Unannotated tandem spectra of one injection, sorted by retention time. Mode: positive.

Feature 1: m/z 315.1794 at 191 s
103.054 = 14;
105.032 = 23;
107.048 = 28;
133.063 = 19;
149.059 = 100;
150.063 = 9;
151.110 = 11;
195.075 = 11;
279.142 = 11;
280.186 = 9

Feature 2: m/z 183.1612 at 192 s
107.083 = 11;
141.956 = 10;
147.116 = 12;
151.074 = 17;
155.070 = 12;
156.138 = 100;
157.139 = 21;
165.088 = 13;
171.068 = 13;
181.048 = 65

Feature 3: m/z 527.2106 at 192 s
125.060 = 6;
153.054 = 18;
154.060 = 6;
181.050 = 100;
182.053 = 13;
185.081 = 17;
199.060 = 14;
325.092 = 12;
343.102 = 22;
344.106 = 5

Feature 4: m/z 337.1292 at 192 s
105.034 = 16;
106.034 = 22;
110.068 = 12;
121.089 = 12;
160.991 = 20;
207.055 = 12;
215.032 = 13;
222.075 = 19;
230.069 = 100;
335.139 = 14

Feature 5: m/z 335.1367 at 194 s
105.034 = 12;
149.060 = 27;
215.070 = 12;
230.070 = 100;
230.274 = 12;
248.144 = 20;
267.052 = 23;
301.172 = 22;
317.215 = 13;
333.164 = 15

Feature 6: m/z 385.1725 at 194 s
127.075 = 60;
138.090 = 57;
233.071 = 81;
269.080 = 71;
270.119 = 62;
275.162 = 60;
282.079 = 100;
283.078 = 62;
383.176 = 76;
383.218 = 83

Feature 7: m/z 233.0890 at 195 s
105.037 = 30;
140.172 = 19;
156.981 = 16;
173.080 = 65;
175.046 = 17;
195.021 = 16;
195.073 = 17;
197.015 = 21;
207.046 = 17;
217.106 = 100

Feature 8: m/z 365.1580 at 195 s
195.095 = 44;
200.051 = 44;
209.111 = 56;
210.075 = 51;
217.109 = 100;
243.096 = 45;
247.174 = 44;
285.290 = 45;
330.374 = 45;
363.177 = 51

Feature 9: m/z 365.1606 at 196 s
195.098 = 69;
243.099 = 100;
246.122 = 44;
252.206 = 56;
265.084 = 48;
309.233 = 64;
326.232 = 54;
327.234 = 49;
349.199 = 66;
363.180 = 85

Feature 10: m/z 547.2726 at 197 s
122.960 = 11;
233.079 = 15;
305.131 = 16;
323.175 = 11;
326.856 = 12;
337.104 = 100;
337.190 = 13;
338.114 = 23;
365.136 = 14;
531.345 = 11

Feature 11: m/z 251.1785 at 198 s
106.038 = 62;
107.089 = 57;
142.121 = 55;
155.083 = 55;
173.051 = 64;
184.164 = 55;
188.067 = 57;
190.109 = 55;
211.076 = 55;
249.153 = 100

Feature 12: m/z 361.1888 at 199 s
105.034 = 48;
147.041 = 12;
163.075 = 100;
164.082 = 12;
181.086 = 15;
189.089 = 16;
251.199 = 22;
252.204 = 11;
308.222 = 11;
326.232 = 15

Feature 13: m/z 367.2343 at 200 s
138.052 = 4;
243.102 = 7;
243.127 = 4;
251.124 = 10;
252.130 = 7;
293.137 = 8;
309.169 = 9;
335.173 = 5;
365.135 = 100;
365.194 = 12

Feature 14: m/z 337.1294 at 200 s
137.063 = 19;
147.981 = 20;
191.084 = 19;
220.032 = 18;
229.162 = 18;
237.134 = 20;
251.125 = 23;
261.049 = 20;
269.071 = 18;
335.185 = 100

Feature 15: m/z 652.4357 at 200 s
212.063 = 8;
225.088 = 9;
225.117 = 10;
244.148 = 8;
337.105 = 100;
338.105 = 24;
540.288 = 8;
630.600 = 8;
649.569 = 8;
650.314 = 8

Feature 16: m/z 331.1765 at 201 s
105.032 = 27;
111.082 = 5;
149.060 = 100;
150.063 = 10;
151.071 = 16;
195.103 = 5;
213.113 = 7;
277.176 = 11;
281.115 = 6;
312.217 = 5

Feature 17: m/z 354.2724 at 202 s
103.076 = 63;
129.090 = 42;
133.085 = 25;
147.102 = 100;
173.117 = 29;
221.140 = 16;
271.120 = 16;
307.142 = 16;
337.224 = 38;
352.215 = 20

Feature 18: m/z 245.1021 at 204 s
100.992 = 5;
126.043 = 7;
145.017 = 23;
155.069 = 5;
163.025 = 8;
176.082 = 5;
181.062 = 100;
182.065 = 5;
183.055 = 5;
209.155 = 5

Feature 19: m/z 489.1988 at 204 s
137.068 = 18;
145.017 = 100;
163.028 = 79;
169.013 = 18;
181.038 = 23;
207.054 = 18;
229.036 = 19;
251.086 = 27;
255.054 = 32;
273.067 = 24

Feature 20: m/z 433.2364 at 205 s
111.042 = 12;
121.067 = 13;
155.071 = 24;
173.080 = 21;
217.103 = 17;
223.095 = 12;
233.080 = 100;
277.184 = 16;
389.189 = 16;
418.177 = 21

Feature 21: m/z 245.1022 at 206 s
99.040 = 18;
100.993 = 12;
145.014 = 19;
163.028 = 29;
181.062 = 100;
201.114 = 13;
202.115 = 29;
203.074 = 13;
209.151 = 53;
237.191 = 12

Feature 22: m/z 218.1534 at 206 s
101.060 = 7;
111.043 = 20;
113.095 = 6;
123.020 = 6;
129.056 = 10;
141.092 = 8;
155.072 = 12;
173.080 = 31;
201.112 = 100;
202.116 = 18

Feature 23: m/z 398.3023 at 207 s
103.075 = 100;
129.091 = 61;
130.094 = 28;
133.086 = 78;
147.102 = 75;
173.116 = 69;
189.124 = 30;
217.142 = 52;
235.151 = 36;
381.247 = 90

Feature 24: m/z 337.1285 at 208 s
84.037 = 24;
118.943 = 24;
125.063 = 25;
130.078 = 24;
131.071 = 24;
181.063 = 25;
211.082 = 25;
297.114 = 25;
322.200 = 24;
335.182 = 100

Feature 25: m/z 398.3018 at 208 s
103.075 = 100;
129.090 = 83;
133.085 = 36;
147.102 = 80;
173.118 = 50;
175.099 = 23;
191.129 = 49;
221.137 = 31;
235.167 = 32;
381.246 = 53

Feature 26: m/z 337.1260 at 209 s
95.018 = 20;
127.006 = 23;
157.070 = 19;
250.125 = 20;
275.155 = 21;
282.192 = 25;
301.178 = 27;
303.180 = 23;
309.122 = 20;
335.182 = 100

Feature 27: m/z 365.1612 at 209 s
95.056 = 39;
146.098 = 47;
156.080 = 42;
237.122 = 40;
243.097 = 100;
247.096 = 40;
248.085 = 42;
303.187 = 48;
330.016 = 40;
363.207 = 73

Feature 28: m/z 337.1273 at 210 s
95.087 = 12;
117.069 = 13;
135.080 = 12;
242.136 = 13;
243.180 = 13;
257.038 = 13;
275.096 = 13;
301.783 = 12;
317.881 = 12;
335.179 = 100

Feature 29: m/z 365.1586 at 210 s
127.109 = 22;
185.085 = 24;
201.056 = 21;
217.107 = 22;
225.111 = 26;
277.092 = 21;
279.071 = 21;
329.179 = 22;
349.206 = 22;
363.174 = 100

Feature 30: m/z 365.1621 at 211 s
167.071 = 100;
201.095 = 67;
213.067 = 62;
233.074 = 67;
243.101 = 95;
249.144 = 88;
262.182 = 62;
276.139 = 71;
286.117 = 60;
363.222 = 86

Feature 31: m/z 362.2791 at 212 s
105.033 = 28;
163.074 = 100;
164.078 = 24;
165.079 = 21;
240.158 = 17;
251.200 = 18;
280.232 = 18;
301.172 = 17;
326.231 = 38;
327.217 = 31

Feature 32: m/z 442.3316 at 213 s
103.076 = 74;
129.091 = 37;
133.086 = 43;
147.101 = 100;
173.118 = 49;
177.111 = 29;
191.129 = 32;
233.076 = 33;
425.273 = 93;
426.276 = 19

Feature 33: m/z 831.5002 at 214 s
195.075 = 31;
213.086 = 76;
215.141 = 29;
344.179 = 100;
457.269 = 58;
586.306 = 100;
701.347 = 33;
813.433 = 46;
814.425 = 82;
815.419 = 53

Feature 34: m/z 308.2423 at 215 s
94.066 = 29;
122.060 = 100;
136.077 = 64;
137.084 = 32;
179.102 = 33;
179.134 = 27;
190.107 = 27;
273.184 = 34;
289.185 = 38;
290.208 = 45

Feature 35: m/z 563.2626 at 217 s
249.109 = 36;
250.104 = 8;
251.122 = 10;
323.307 = 8;
335.184 = 11;
337.105 = 100;
338.105 = 31;
351.172 = 8;
365.136 = 14;
422.212 = 8

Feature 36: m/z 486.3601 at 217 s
103.076 = 59;
117.091 = 19;
129.091 = 49;
133.085 = 21;
147.101 = 100;
173.115 = 42;
191.127 = 35;
217.146 = 27;
323.205 = 20;
469.301 = 47

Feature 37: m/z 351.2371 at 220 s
82.007 = 40;
166.098 = 39;
193.090 = 56;
222.093 = 45;
233.055 = 40;
282.155 = 39;
283.094 = 50;
335.151 = 40;
349.161 = 100;
349.201 = 45

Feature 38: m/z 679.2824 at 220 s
131.082 = 10;
157.103 = 9;
336.185 = 10;
337.104 = 50;
338.104 = 15;
363.140 = 9;
365.136 = 100;
365.188 = 11;
366.134 = 10;
367.137 = 14

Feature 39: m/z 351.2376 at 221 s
96.090 = 20;
96.973 = 19;
109.065 = 18;
145.109 = 22;
182.027 = 18;
227.135 = 18;
229.078 = 28;
317.213 = 18;
335.220 = 18;
349.197 = 100

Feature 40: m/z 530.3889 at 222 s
129.091 = 52;
133.086 = 49;
147.102 = 100;
165.095 = 60;
265.142 = 49;
365.133 = 40;
366.138 = 44;
443.138 = 38;
513.323 = 60;
528.050 = 47

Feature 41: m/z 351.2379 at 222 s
97.028 = 18;
118.077 = 18;
151.096 = 20;
185.047 = 18;
211.137 = 23;
247.124 = 18;
288.246 = 18;
295.222 = 20;
349.162 = 31;
349.196 = 100

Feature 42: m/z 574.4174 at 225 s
103.076 = 42;
129.088 = 45;
147.100 = 37;
173.114 = 27;
233.078 = 26;
337.098 = 26;
365.138 = 96;
557.349 = 100;
558.344 = 27;
572.352 = 25

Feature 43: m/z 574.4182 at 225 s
103.075 = 41;
129.087 = 49;
147.102 = 49;
173.117 = 40;
177.115 = 32;
191.128 = 37;
337.107 = 63;
365.138 = 100;
557.348 = 73;
558.358 = 45

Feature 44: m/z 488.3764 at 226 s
117.090 = 63;
131.106 = 63;
147.102 = 100;
219.158 = 67;
307.208 = 80;
329.128 = 56;
391.240 = 67;
396.738 = 65;
471.320 = 96;
472.322 = 52

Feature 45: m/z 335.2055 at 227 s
105.029 = 49;
106.033 = 67;
130.067 = 45;
149.061 = 71;
150.063 = 100;
155.056 = 47;
197.114 = 51;
249.107 = 56;
259.157 = 51;
333.095 = 64

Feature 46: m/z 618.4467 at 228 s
234.031 = 72;
293.676 = 72;
335.183 = 100;
337.096 = 84;
365.134 = 72;
365.725 = 63;
378.207 = 63;
474.523 = 70;
592.313 = 67;
601.379 = 91

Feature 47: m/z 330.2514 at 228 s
105.033 = 38;
107.048 = 8;
127.109 = 12;
149.059 = 100;
150.062 = 8;
209.118 = 50;
210.128 = 10;
211.133 = 8;
295.188 = 36;
296.193 = 12

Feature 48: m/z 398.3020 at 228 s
103.075 = 84;
131.073 = 11;
147.102 = 100;
191.126 = 9;
271.136 = 7;
283.145 = 11;
293.169 = 7;
310.123 = 8;
365.195 = 11;
396.204 = 8

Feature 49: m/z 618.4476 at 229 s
117.030 = 58;
161.124 = 64;
287.190 = 73;
309.173 = 64;
318.215 = 60;
337.106 = 100;
550.811 = 62;
563.912 = 62;
582.304 = 64;
601.367 = 91

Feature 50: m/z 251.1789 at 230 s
105.034 = 32;
160.990 = 32;
197.014 = 32;
222.113 = 32;
223.167 = 35;
231.011 = 29;
233.149 = 100;
236.165 = 29;
249.105 = 29;
249.145 = 44

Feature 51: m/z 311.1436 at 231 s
105.033 = 15;
160.991 = 22;
179.001 = 13;
197.010 = 11;
214.075 = 13;
215.023 = 8;
223.080 = 100;
224.084 = 5;
232.087 = 23;
251.059 = 9

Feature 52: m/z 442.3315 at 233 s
89.052 = 12;
103.075 = 89;
104.079 = 14;
131.071 = 18;
131.110 = 23;
133.103 = 12;
147.102 = 100;
192.142 = 13;
251.050 = 12;
425.282 = 13

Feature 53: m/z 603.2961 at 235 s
123.039 = 9;
139.074 = 9;
261.111 = 10;
365.136 = 100;
366.137 = 38;
369.079 = 9;
460.734 = 9;
466.943 = 10;
525.832 = 9;
570.010 = 9

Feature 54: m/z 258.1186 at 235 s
105.033 = 30;
124.087 = 14;
154.099 = 14;
163.074 = 100;
164.075 = 21;
208.103 = 14;
217.081 = 35;
239.128 = 47;
240.129 = 26;
256.265 = 24

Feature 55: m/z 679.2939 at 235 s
120.079 = 8;
247.143 = 8;
335.178 = 10;
337.105 = 52;
337.155 = 8;
338.115 = 13;
365.136 = 100;
366.137 = 20;
417.384 = 7;
677.419 = 6

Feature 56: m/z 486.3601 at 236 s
103.075 = 80;
122.084 = 13;
147.101 = 100;
161.119 = 21;
191.127 = 14;
279.176 = 21;
367.237 = 18;
400.191 = 14;
429.263 = 17;
451.267 = 16

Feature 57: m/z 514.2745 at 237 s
155.069 = 15;
173.079 = 13;
175.049 = 15;
217.108 = 15;
219.076 = 22;
281.113 = 47;
323.171 = 31;
391.153 = 18;
497.213 = 100;
498.211 = 24

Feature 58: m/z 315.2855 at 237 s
105.034 = 16;
110.068 = 6;
149.059 = 100;
150.061 = 26;
212.201 = 78;
213.132 = 7;
213.207 = 9;
251.157 = 6;
306.158 = 7;
312.118 = 6

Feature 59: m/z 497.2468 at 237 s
111.045 = 15;
147.055 = 12;
155.070 = 25;
217.107 = 55;
219.076 = 55;
220.084 = 14;
261.109 = 100;
262.109 = 27;
281.114 = 38;
391.148 = 14

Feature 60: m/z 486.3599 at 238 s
103.076 = 75;
147.102 = 100;
148.104 = 53;
251.132 = 35;
252.078 = 35;
261.109 = 48;
321.224 = 33;
323.077 = 37;
367.175 = 33;
368.716 = 33

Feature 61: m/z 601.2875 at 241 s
177.091 = 15;
243.090 = 12;
261.107 = 34;
351.235 = 16;
365.135 = 100;
366.138 = 18;
413.243 = 14;
429.219 = 13;
469.671 = 12;
479.151 = 12

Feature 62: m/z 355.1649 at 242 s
145.020 = 3;
155.070 = 7;
163.027 = 3;
211.063 = 4;
229.075 = 3;
236.081 = 100;
237.086 = 5;
238.076 = 3;
273.063 = 12;
291.077 = 4

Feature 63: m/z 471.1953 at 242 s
105.031 = 45;
211.134 = 43;
233.082 = 45;
239.086 = 45;
244.067 = 43;
251.167 = 47;
252.094 = 52;
261.106 = 100;
262.119 = 53;
419.267 = 47

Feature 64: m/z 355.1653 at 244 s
145.015 = 5;
155.071 = 9;
214.085 = 5;
236.081 = 100;
237.086 = 9;
247.085 = 4;
258.099 = 5;
261.137 = 6;
273.066 = 11;
291.073 = 4

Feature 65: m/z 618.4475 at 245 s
103.076 = 56;
129.100 = 35;
136.076 = 30;
147.102 = 100;
177.127 = 29;
261.109 = 53;
315.200 = 27;
381.237 = 38;
543.963 = 34;
599.548 = 30

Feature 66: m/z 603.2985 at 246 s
151.117 = 6;
193.101 = 6;
254.153 = 6;
261.110 = 32;
345.140 = 7;
353.198 = 6;
365.136 = 100;
366.139 = 28;
367.206 = 12;
393.221 = 6

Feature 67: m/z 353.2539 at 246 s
145.016 = 14;
163.023 = 14;
173.080 = 15;
236.075 = 20;
245.087 = 18;
267.102 = 19;
289.112 = 100;
300.102 = 30;
322.115 = 57;
351.212 = 20

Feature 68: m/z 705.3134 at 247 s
145.018 = 25;
163.026 = 25;
251.080 = 100;
252.084 = 13;
255.054 = 16;
273.064 = 53;
291.074 = 19;
361.117 = 11;
365.141 = 14;
375.216 = 11

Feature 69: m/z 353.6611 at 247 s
145.019 = 54;
155.069 = 45;
163.026 = 24;
173.078 = 22;
181.060 = 40;
251.078 = 100;
252.083 = 26;
273.064 = 60;
291.074 = 29;
351.214 = 79

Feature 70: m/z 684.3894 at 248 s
111.044 = 26;
155.069 = 89;
173.080 = 50;
217.105 = 29;
353.229 = 36;
389.182 = 37;
433.205 = 100;
451.220 = 32;
649.303 = 72;
667.317 = 31

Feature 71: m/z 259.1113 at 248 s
113.059 = 51;
117.075 = 58;
117.090 = 58;
139.136 = 51;
163.074 = 100;
164.079 = 74;
217.080 = 79;
232.907 = 53;
255.016 = 56;
257.245 = 91

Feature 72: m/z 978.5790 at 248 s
213.087 = 59;
215.137 = 16;
231.097 = 62;
316.190 = 17;
326.171 = 30;
344.182 = 27;
586.305 = 17;
700.345 = 33;
813.435 = 100;
814.441 = 62

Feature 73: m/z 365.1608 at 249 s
95.907 = 40;
105.033 = 47;
116.997 = 40;
123.039 = 40;
130.071 = 38;
164.082 = 38;
167.069 = 41;
257.068 = 45;
294.136 = 40;
363.210 = 100

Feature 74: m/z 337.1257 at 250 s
99.044 = 23;
100.074 = 23;
105.032 = 21;
107.044 = 22;
145.102 = 22;
166.082 = 21;
321.194 = 34;
322.221 = 24;
335.180 = 52;
335.217 = 100

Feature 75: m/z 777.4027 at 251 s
129.069 = 87;
193.116 = 92;
395.235 = 98;
437.208 = 92;
455.190 = 100;
465.252 = 72;
496.281 = 74;
543.240 = 81;
545.314 = 77;
689.308 = 96

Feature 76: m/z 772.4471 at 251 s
105.070 = 24;
125.064 = 29;
155.071 = 100;
173.080 = 57;
175.114 = 30;
261.135 = 30;
433.207 = 91;
477.230 = 33;
649.308 = 47;
755.373 = 51

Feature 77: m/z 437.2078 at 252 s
133.099 = 21;
235.135 = 28;
261.117 = 16;
317.138 = 48;
317.222 = 15;
377.156 = 100;
378.169 = 24;
421.358 = 17;
435.236 = 22;
435.267 = 71

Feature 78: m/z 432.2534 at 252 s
119.084 = 15;
175.111 = 32;
180.077 = 11;
235.132 = 100;
236.134 = 23;
262.111 = 10;
275.202 = 13;
295.154 = 90;
296.156 = 12;
319.134 = 13

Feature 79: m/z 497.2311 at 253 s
152.050 = 6;
259.094 = 77;
260.100 = 15;
261.109 = 100;
262.112 = 9;
337.110 = 6;
494.328 = 9;
495.212 = 7;
495.282 = 7;
495.324 = 7

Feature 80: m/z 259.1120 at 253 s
97.097 = 60;
105.037 = 55;
106.038 = 55;
118.092 = 60;
128.061 = 55;
143.066 = 83;
163.076 = 100;
164.075 = 69;
205.074 = 60;
257.249 = 83

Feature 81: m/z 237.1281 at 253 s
97.066 = 8;
105.034 = 51;
109.065 = 5;
115.075 = 33;
116.074 = 7;
121.093 = 5;
163.075 = 100;
164.077 = 11;
171.107 = 5;
172.104 = 5

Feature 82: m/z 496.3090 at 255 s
111.045 = 21;
155.069 = 21;
157.087 = 43;
201.112 = 54;
217.106 = 76;
261.109 = 45;
263.149 = 100;
264.149 = 29;
417.212 = 26;
433.208 = 33

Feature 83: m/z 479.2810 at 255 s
111.043 = 36;
155.074 = 29;
157.087 = 44;
173.083 = 20;
201.113 = 50;
217.107 = 100;
261.134 = 41;
263.149 = 34;
433.207 = 38;
477.282 = 22

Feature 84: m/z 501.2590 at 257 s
129.096 = 5;
135.083 = 5;
261.109 = 100;
262.112 = 32;
263.118 = 7;
264.114 = 7;
293.179 = 7;
309.210 = 5;
337.104 = 12;
353.195 = 5

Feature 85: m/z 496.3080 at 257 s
131.903 = 9;
217.107 = 10;
259.093 = 9;
261.109 = 100;
295.153 = 9;
337.096 = 11;
418.221 = 18;
433.198 = 11;
437.182 = 18;
494.286 = 12

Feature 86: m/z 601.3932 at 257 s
107.050 = 22;
189.128 = 12;
259.095 = 14;
261.107 = 12;
283.168 = 36;
284.174 = 10;
337.105 = 9;
365.138 = 100;
366.134 = 14;
534.282 = 10

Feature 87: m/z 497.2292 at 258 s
171.119 = 8;
189.132 = 7;
261.112 = 100;
262.113 = 10;
338.106 = 9;
377.154 = 9;
437.192 = 11;
461.308 = 7;
477.243 = 8;
494.687 = 7

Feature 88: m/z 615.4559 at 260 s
183.068 = 62;
201.080 = 72;
219.089 = 75;
237.100 = 58;
319.131 = 21;
327.186 = 42;
345.193 = 41;
363.204 = 100;
489.310 = 58;
490.313 = 34

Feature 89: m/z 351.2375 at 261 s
105.068 = 18;
113.095 = 17;
129.091 = 16;
133.061 = 17;
133.109 = 18;
189.118 = 17;
244.123 = 17;
278.211 = 18;
312.066 = 18;
349.194 = 100

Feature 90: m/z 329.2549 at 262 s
121.098 = 18;
139.112 = 36;
149.060 = 61;
151.111 = 23;
155.106 = 27;
157.122 = 60;
195.139 = 23;
275.198 = 22;
293.210 = 100;
311.222 = 33

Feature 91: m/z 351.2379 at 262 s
113.097 = 23;
119.092 = 27;
133.086 = 23;
157.130 = 23;
163.108 = 24;
167.032 = 23;
252.097 = 26;
258.112 = 27;
268.155 = 23;
349.198 = 100

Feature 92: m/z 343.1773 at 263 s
105.035 = 56;
147.123 = 7;
163.076 = 100;
164.080 = 14;
193.127 = 12;
275.197 = 10;
289.175 = 11;
291.198 = 12;
293.212 = 8;
311.216 = 11

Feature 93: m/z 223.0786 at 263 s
95.086 = 21;
163.076 = 27;
184.093 = 21;
191.001 = 28;
193.103 = 38;
201.075 = 25;
207.032 = 100;
207.136 = 26;
208.033 = 43;
209.015 = 58

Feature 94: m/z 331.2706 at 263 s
105.034 = 30;
135.113 = 16;
149.060 = 100;
150.062 = 18;
171.104 = 15;
193.121 = 23;
211.131 = 55;
275.194 = 19;
293.210 = 66;
295.222 = 27

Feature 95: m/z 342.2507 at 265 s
95.085 = 15;
105.033 = 74;
159.080 = 17;
163.075 = 100;
164.083 = 19;
171.100 = 25;
182.115 = 16;
228.124 = 31;
250.195 = 18;
268.191 = 23

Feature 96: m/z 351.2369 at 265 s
109.030 = 27;
123.044 = 27;
156.115 = 28;
157.115 = 25;
158.054 = 25;
181.074 = 27;
202.100 = 26;
247.087 = 29;
317.176 = 30;
349.197 = 100

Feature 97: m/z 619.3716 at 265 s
211.143 = 33;
213.105 = 33;
261.116 = 32;
336.163 = 32;
457.270 = 100;
458.289 = 33;
459.254 = 40;
476.044 = 31;
559.309 = 36;
617.368 = 42

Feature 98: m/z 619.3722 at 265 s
113.061 = 45;
197.011 = 70;
245.069 = 43;
255.231 = 100;
279.176 = 42;
337.116 = 55;
351.212 = 46;
457.277 = 64;
519.287 = 46;
616.326 = 45

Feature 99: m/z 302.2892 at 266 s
97.065 = 8;
183.172 = 11;
236.237 = 11;
237.242 = 10;
243.057 = 8;
254.258 = 8;
264.235 = 8;
266.246 = 100;
267.251 = 20;
284.257 = 10

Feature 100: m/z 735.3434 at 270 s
105.072 = 78;
177.104 = 88;
201.126 = 78;
206.126 = 80;
346.704 = 76;
351.216 = 73;
587.320 = 83;
714.312 = 85;
731.355 = 83;
732.343 = 100

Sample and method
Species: Homo sapiens
MS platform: maXis
Study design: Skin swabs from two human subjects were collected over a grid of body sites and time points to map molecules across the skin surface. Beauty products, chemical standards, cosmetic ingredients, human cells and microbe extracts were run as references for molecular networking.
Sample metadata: material: skin swab
Dataset: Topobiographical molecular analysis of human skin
